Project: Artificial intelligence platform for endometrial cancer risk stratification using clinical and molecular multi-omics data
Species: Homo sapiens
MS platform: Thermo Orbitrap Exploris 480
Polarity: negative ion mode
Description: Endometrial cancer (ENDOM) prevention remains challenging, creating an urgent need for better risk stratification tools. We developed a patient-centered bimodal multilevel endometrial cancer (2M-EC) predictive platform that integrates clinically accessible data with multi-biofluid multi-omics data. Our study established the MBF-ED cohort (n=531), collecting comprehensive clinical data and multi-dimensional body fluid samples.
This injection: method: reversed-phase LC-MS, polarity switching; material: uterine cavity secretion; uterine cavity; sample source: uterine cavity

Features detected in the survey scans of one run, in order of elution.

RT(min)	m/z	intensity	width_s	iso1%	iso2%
4.16	426.691	1.0e6	3	55	-
4.16	894.381	9.5e5	4	45	-
4.16	1151.641	7.2e5	3	-	-
4.16	916.364	5.3e5	5	54	-
4.17	699.322	1.5e6	4	63	-
4.17	243.044	1.4e6	7	-	-
4.17	558.260	4.6e5	5	34	-
4.18	472.278	3.7e6	4	24	-
4.18	467.694	6.0e5	4	41	-
4.18	690.320	5.6e5	5	83	-
4.18	1074.038	4.3e5	3	95	-
4.19	89.024	4.6e6	10	-	-
4.19	539.736	1.7e6	3	46	-
4.19	100.934	1.4e6	27	-	-
4.19	354.107	9.5e5	5	17	-
4.19	767.851	6.5e5	3	74	-
4.19	137.024	6.5e5	4	-	-
4.19	618.770	6.2e5	3	62	-
4.19	489.739	5.6e5	3	47	-
4.19	200.075	4.4e5	5	-	-
4.20	332.125	3.6e6	5	19	-
4.20	503.213	2.2e6	4	53	-
4.20	449.204	2.0e6	5	26	-
4.20	300.193	8.1e5	4	-	-
4.20	603.336	7.2e5	3	-	-
4.20	399.261	5.5e5	4	-	-
4.20	514.204	5.2e5	5	44	-
4.20	471.186	4.4e5	5	-	-
4.21	178.054	1.5e6	5	-	-
4.21	115.921	1.1e6	31	-	-
4.21	617.310	1.1e6	4	89	-
4.22	589.795	3.0e6	3	72	-
4.22	385.689	1.7e6	6	45	-
4.22	794.365	1.4e6	4	36	-
4.22	197.129	8.6e5	5	-	-
4.22	196.011	7.5e5	5	-	-
4.22	599.808	7.4e5	4	71	-
4.22	600.785	6.6e5	4	66	-
4.22	793.355	5.6e5	3	-	-
4.22	655.822	5.1e5	3	41	-
4.22	323.122	4.7e5	4	-	-
4.22	277.156	4.6e5	5	-	-
4.23	93.035	3.3e6	8	7	-
4.23	363.120	1.5e6	4	17	-
4.23	1012.175	1.3e6	4	105	-
4.23	585.787	9.6e5	3	58	-
4.23	543.279	9.2e5	4	36	-
4.23	257.969	7.0e5	8	-	-
4.23	628.304	5.9e5	4	79	-
4.23	173.991	4.7e5	7	-	-
4.23	528.237	4.5e5	3	-	-
4.24	607.274	7.2e5	3	-	-
4.24	79.957	7.0e5	6	-	-
4.25	158.082	3.2e6	5	9	-
4.25	362.172	1.5e6	5	22	-
4.25	670.812	9.9e5	4	58	-
4.25	159.066	9.4e5	5	-	-
4.25	555.315	4.7e5	3	-	-
4.27	116.929	4.2e6	4	-	-
4.27	674.373	4.6e5	3	-	-
4.28	405.214	8.9e5	4	-	-
4.28	888.440	7.0e5	3	127	-
4.28	172.040	4.4e5	4	-	-
4.29	407.186	1.5e6	4	33	-
4.29	772.436	1.5e6	3	49	14
4.29	132.082	1.2e6	5	9	-
4.29	176.072	5.4e5	5	-	-
4.29	815.378	4.8e5	4	54	-
4.29	370.162	4.3e5	4	-	-
4.30	619.274	8.4e5	5	55	-
4.30	231.992	5.7e5	7	-	-
4.31	527.215	2.9e6	4	31	6
4.31	269.130	9.5e5	4	21	-
4.31	624.788	6.1e5	3	70	-
4.31	203.002	5.7e5	5	-	-
4.31	549.197	5.7e5	4	-	-
4.32	115.076	8.1e5	4	-	-
4.32	528.742	7.3e5	3	65	-
4.32	486.293	5.5e5	3	-	-
4.33	457.267	4.9e5	3	-	-
4.33	442.704	4.4e5	3	33	-
4.34	100.934	1.7e6	7	-	-
4.34	96.970	1.3e6	6	-	-
4.34	701.347	1.1e6	5	35	-
4.34	146.025	7.9e5	6	-	-
4.34	642.347	6.2e5	3	36	-
4.34	239.049	4.7e5	5	-	-
4.35	454.231	9.7e5	4	23	-
4.35	342.240	6.0e5	4	-	-
4.35	188.039	5.2e5	5	-	-
4.37	748.857	5.3e5	4	78	-
4.38	728.395	1.2e6	3	30	-
4.38	285.985	1.1e6	4	-	-
4.38	799.432	5.2e5	4	40	-
4.39	632.378	1.2e6	3	36	-
4.39	492.233	8.0e5	3	43	-
4.40	610.265	5.8e5	7	63	-
4.40	657.357	4.8e5	4	-	-
4.41	345.109	1.7e6	4	24	-
4.41	377.135	1.5e6	4	21	-
4.41	570.325	1.3e6	4	25	-
4.41	257.130	1.2e6	4	18	-
4.41	541.230	5.4e5	3	30	-
4.41	945.516	5.3e5	5	116	-
4.41	399.117	5.1e5	4	-	-
4.41	465.188	4.6e5	4	51	-
4.42	131.071	2.7e6	12	11	-
4.42	573.289	8.9e5	4	31	-
4.42	443.251	7.7e5	5	23	-
4.42	277.044	6.1e5	5	-	-
4.42	274.070	5.3e5	6	-	-
4.42	601.776	4.3e5	4	88	-
4.43	275.104	4.0e6	5	13	-
4.43	529.727	6.3e5	4	57	-
4.43	283.082	6.0e5	6	-	-
4.43	562.251	5.3e5	4	47	-
4.43	312.156	4.4e5	3	-	-
4.44	673.803	4.1e6	4	67	-
4.44	100.934	2.1e6	3	-	-
4.44	371.230	1.7e6	4	20	-
4.44	514.722	1.2e6	5	51	-
4.44	915.435	1.1e6	4	90	-
4.44	163.040	1.0e6	11	-	-
4.44	630.287	1.0e6	3	56	-
4.44	684.794	8.5e5	4	68	-
4.44	442.267	5.8e5	3	30	-
4.45	99.009	3.1e6	5	-	-
4.45	115.921	1.6e6	7	-	-
4.45	96.970	1.4e6	7	-	-
4.45	821.425	1.1e6	5	109	-
4.45	78.959	1.0e6	105	-	-
4.45	585.325	6.3e5	3	33	-
4.45	676.852	5.7e5	4	86	-
4.45	1065.008	5.1e5	3	119	-
4.45	91.055	4.8e5	11	-	-
4.45	695.785	4.4e5	3	-	-
4.47	777.826	4.7e6	4	73	-
4.47	99.009	3.4e6	4	-	-
4.47	139.040	3.3e6	3	8	-
4.47	265.033	1.6e6	4	12	-
4.47	690.795	1.4e6	3	69	-
4.47	510.888	1.4e6	4	82	-
4.47	679.262	1.3e6	5	52	15
4.47	658.287	1.3e6	4	33	-
4.47	295.043	1.1e6	5	-	-
4.47	83.014	1.1e6	4	-	-
4.47	85.205	1.0e6	2	-	-
4.47	85.261	7.6e5	4	-	-
4.47	240.988	6.2e5	4	-	-
4.47	383.161	5.9e5	4	-	-
4.47	785.809	5.8e5	3	73	-
4.47	251.017	5.5e5	4	-	-
4.48	89.024	4.4e6	5	-	-
4.48	788.816	1.7e6	4	65	-
4.48	985.546	1.6e6	3	64	20
4.48	546.768	6.4e5	9	34	-
4.48	799.807	6.1e5	3	95	-
4.48	720.347	4.6e5	4	58	-
4.49	607.775	1.4e6	3	72	-
4.49	549.784	1.4e6	4	73	-
4.50	539.271	3.0e6	4	56	-
4.50	1079.548	8.3e5	3	65	-
4.50	1003.440	7.8e5	5	45	-
4.50	698.865	4.3e5	3	-	-
4.51	435.688	1.2e6	4	46	-
4.51	512.208	1.2e6	5	58	-
4.51	638.315	7.0e5	4	68	-
4.51	338.172	6.2e5	5	-	-
4.51	763.368	5.9e5	4	67	-
4.51	564.304	5.4e5	3	-	-
4.51	547.269	5.1e5	5	42	-
4.51	872.381	4.6e5	4	53	-
4.52	100.934	2.1e6	4	-	-
4.52	607.310	1.3e6	3	34	-
4.52	667.841	1.2e6	4	85	-
4.53	89.024	4.5e6	5	-	-
4.53	103.040	1.1e6	11	-	-
4.53	419.230	8.4e5	3	-	-
4.53	313.119	8.2e5	3	-	-
4.53	442.704	5.3e5	3	55	-
4.54	278.055	3.2e6	3	10	34
4.54	938.499	9.2e5	3	55	-
4.54	254.010	5.4e5	4	-	-
4.55	273.034	3.7e6	5	12	4
4.55	742.307	1.4e6	4	62	-
4.55	83.025	9.3e5	41	-	-
4.55	734.858	5.8e5	3	75	-
4.55	218.034	5.4e5	3	-	-
4.57	753.298	4.5e5	5	78	-
4.58	224.056	2.0e6	7	10	-
4.58	572.786	6.2e5	5	44	-
4.59	208.061	2.9e6	4	11	-
4.59	180.067	1.5e6	5	-	-
4.59	243.135	6.2e5	5	-	-
4.60	147.045	2.5e6	5	11	-
4.60	250.033	2.0e6	5	10	-
4.60	314.114	1.5e6	5	17	-
4.60	247.059	1.3e6	5	15	-
4.60	924.389	1.1e6	5	50	-
4.60	119.050	9.9e5	5	-	-
4.60	787.457	4.6e5	3	-	-
4.61	537.268	1.4e6	4	-	-
4.61	151.040	1.2e6	3	-	-
4.61	206.082	9.3e5	4	-	-
4.61	670.425	5.6e5	4	52	-
4.62	100.934	2.3e6	6	-	-
4.62	602.231	5.4e5	4	-	-
4.63	89.024	4.2e6	10	-	-
4.63	103.040	1.0e6	15	-	-
4.63	486.293	6.8e5	3	-	-
4.63	671.344	5.6e5	3	28	-
4.64	186.114	2.6e6	4	10	-
4.64	321.037	2.1e6	5	15	8
4.64	436.220	1.3e6	3	24	-
4.64	623.268	1.2e6	4	23	-
4.64	437.981	9.0e5	5	27	-
4.64	208.007	8.0e5	5	-	-
4.64	544.203	6.8e5	6	44	-
4.64	310.993	5.9e5	5	-	-
4.64	426.043	5.8e5	5	-	-
4.64	875.076	5.3e5	3	49	-
4.64	470.007	4.9e5	5	-	-
4.65	387.009	3.0e6	5	19	8
4.65	156.012	1.9e6	5	-	-
4.65	339.048	1.4e6	5	13	12
4.65	96.999	1.2e6	5	-	-
4.65	222.977	1.2e6	5	-	-
4.65	441.308	1.1e6	3	-	-
4.65	245.021	9.0e5	5	-	-
4.65	329.123	9.0e5	8	28	-
4.65	430.969	8.9e5	5	-	-
4.65	436.986	8.5e5	5	-	-
4.65	535.241	7.5e5	4	35	-
4.65	365.027	6.4e5	5	19	-
4.65	284.112	5.4e5	5	-	-
4.65	484.002	4.5e5	5	36	-
4.65	757.828	4.5e5	5	85	-
4.66	297.991	1.4e6	5	10	35
4.66	472.706	9.4e5	4	43	-
4.68	120.045	1.7e6	5	-	-
4.68	381.107	1.2e6	4	18	-
4.68	73.029	8.1e5	215	-	-
4.68	504.283	6.1e5	3	-	-
4.69	249.013	1.4e6	5	-	-
4.69	838.937	1.2e6	4	95	-
4.69	315.135	1.1e6	4	17	-
4.69	606.769	9.6e5	3	67	-
4.69	632.377	5.6e5	3	45	-
4.69	403.089	4.8e5	4	-	-
4.70	92.051	6.2e5	6	-	-
4.70	742.363	5.5e5	3	84	-
4.71	663.839	2.9e6	5	70	-
4.71	136.040	1.7e6	7	9	-
4.72	806.818	1.7e6	5	79	-
4.73	231.077	1.5e6	5	15	-
4.73	917.940	1.2e6	3	92	-
4.73	377.135	4.6e5	4	-	-
4.73	375.652	4.6e5	5	38	-
4.73	1101.089	4.5e5	5	94	-
4.73	381.178	4.3e5	4	34	-
4.73	800.864	4.3e5	5	78	-
4.74	777.882	4.6e6	3	86	-
4.74	340.188	1.4e6	4	20	-
4.74	177.067	1.1e6	4	-	-
4.74	788.873	1.1e6	3	77	-
4.74	230.013	6.6e5	5	-	-
4.74	525.747	6.0e5	3	-	-
4.75	1087.585	4.2e6	4	128	-
4.75	851.387	2.6e6	4	89	-
4.75	724.721	1.4e6	3	104	-
4.75	1098.576	1.3e6	4	114	-
4.75	862.378	6.5e5	4	88	-
4.76	669.346	4.8e5	4	42	-
4.78	731.855	8.2e5	3	78	-
4.78	318.096	6.6e5	4	-	-
4.78	488.252	5.8e5	3	-	-
4.79	210.077	8.6e5	4	-	-
4.79	546.297	8.3e5	4	52	-
4.79	881.396	5.2e5	3	68	-
4.79	727.359	4.4e5	3	-	-
4.79	816.372	4.4e5	4	82	-
4.80	360.646	4.7e5	4	-	-
4.80	468.659	4.5e5	5	58	-
4.81	274.112	1.7e6	3	14	-
4.81	196.134	8.6e5	3	-	-
4.81	434.139	7.3e5	5	29	-
4.81	296.094	6.4e5	3	-	-
4.81	468.246	4.9e5	4	-	-
4.82	100.934	3.2e6	18	-	-
4.82	939.137	1.3e6	3	140	-
4.82	763.063	1.1e6	4	115	-
4.82	117.929	7.0e5	95	-	-
4.82	586.346	5.8e5	4	-	-
4.82	280.993	5.2e5	3	-	-
4.82	340.082	4.8e5	5	-	-
4.82	282.991	4.4e5	3	-	-
4.83	785.812	3.5e6	4	89	-
4.83	796.803	1.3e6	4	83	-
4.83	86.092	8.4e5	4	-	-
4.83	234.976	8.2e5	165	-	-
4.83	516.212	8.2e5	3	67	-
4.83	1145.097	7.8e5	4	142	-
4.83	86.148	6.4e5	3	-	-
4.83	620.812	5.7e5	4	77	-
4.84	401.651	7.6e5	5	43	-
4.84	777.378	5.6e5	3	-	-
4.84	965.461	4.5e5	3	103	-
4.85	89.024	4.6e6	7	-	-
4.85	83.025	1.1e6	17	-	-
4.86	843.371	2.5e6	3	79	-
4.86	453.679	1.3e6	5	46	-
4.86	854.361	5.2e5	3	97	-
4.87	613.320	1.3e6	3	31	-
4.87	269.130	5.7e5	6	-	-
4.87	721.295	4.4e5	3	-	-
4.89	286.070	2.5e6	4	11	-
4.89	825.366	2.3e6	4	73	-
4.89	289.044	1.4e6	5	11	-
4.89	226.048	1.3e6	4	10	-
4.89	103.040	1.1e6	9	-	-
4.89	137.024	9.3e5	8	-	-
4.89	158.061	8.5e5	5	-	-
4.89	186.056	8.3e5	5	-	-
4.89	1094.593	7.0e5	5	144	-
4.89	217.108	5.6e5	4	-	-
4.89	262.025	4.6e5	4	-	-
4.90	663.311	2.5e6	3	69	-
4.90	880.896	8.6e5	3	74	-
4.90	674.301	5.8e5	3	69	-
4.90	836.356	4.7e5	5	76	-
4.90	567.734	4.7e5	4	42	-
4.91	195.064	9.9e5	4	-	-
4.91	936.474	5.5e5	4	-	-
4.91	683.351	4.7e5	3	-	-
4.91	111.082	4.3e5	4	-	-
4.92	369.155	1.9e6	5	24	-
4.92	1052.543	1.5e6	4	203	-
4.92	1060.204	8.6e5	4	117	-
4.92	686.303	7.1e5	3	78	-
4.92	434.139	6.1e5	5	23	-
4.92	574.789	4.7e5	5	62	-
4.92	1067.534	4.3e5	3	-	-
4.93	675.312	3.7e6	4	67	-
4.93	490.781	3.4e6	3	54	-
4.93	275.104	1.3e6	4	16	-
4.93	313.119	1.2e6	4	21	-
4.93	177.067	9.2e5	4	-	-
4.93	982.568	8.8e5	3	56	-
4.93	882.865	5.4e5	5	77	-
4.94	871.875	1.3e6	4	98	-
4.95	306.076	3.0e6	6	11	6
4.96	89.024	4.1e6	3	-	-
4.96	760.365	5.7e5	4	48	-
4.96	201.113	4.8e5	13	-	-
4.97	220.061	3.4e6	4	12	-
4.97	606.289	2.1e6	3	64	-
4.97	839.100	1.2e6	4	120	-
4.97	254.067	4.7e5	3	-	-
4.98	777.379	7.2e5	3	50	-
4.98	127.001	5.1e5	56	-	-
4.98	639.793	5.0e5	3	64	-
4.98	515.249	4.9e5	4	-	-
4.98	328.058	4.7e5	7	-	-
5.00	558.765	2.3e6	4	58	-
5.00	552.747	1.2e6	4	51	-
5.00	159.103	8.6e5	4	-	-
5.00	617.268	8.4e5	4	-	-
5.00	315.099	8.3e5	7	19	-
5.00	136.040	6.5e5	6	-	-
5.00	569.756	4.6e5	3	55	-
5.01	203.002	2.9e6	7	9	5
5.01	124.007	1.7e6	3	-	-
5.01	238.072	1.7e6	3	9	-
5.01	317.114	1.5e6	4	19	-
5.01	548.776	9.2e5	3	66	-
5.01	273.125	7.8e5	3	-	-
5.01	167.108	5.6e5	5	-	-
5.01	321.086	4.8e5	4	-	-
5.01	411.130	4.7e5	4	32	-
5.02	418.160	1.1e6	5	51	-
5.02	446.100	5.2e5	5	-	-
5.03	230.997	2.6e6	5	9	6
5.03	210.077	1.6e6	4	12	-
5.03	157.087	6.6e5	11	-	-
5.03	930.428	5.9e5	3	85	-
5.04	269.130	1.6e6	4	16	-
5.04	599.251	1.4e6	5	38	-
5.04	402.113	6.8e5	4	26	-
5.04	582.302	6.4e5	3	75	-
5.04	217.108	4.8e5	4	-	-
5.06	567.315	1.7e6	4	25	-
5.06	175.098	4.8e5	8	-	-
5.07	383.704	5.3e5	4	43	-
5.08	89.024	4.3e6	8	-	-
5.08	115.921	2.2e6	34	-	-
5.08	561.749	8.4e5	5	51	-
5.08	335.111	6.1e5	3	-	-
5.08	449.204	6.0e5	4	-	-
5.10	100.934	3.3e6	13	-	-
5.10	359.072	3.1e6	4	13	-
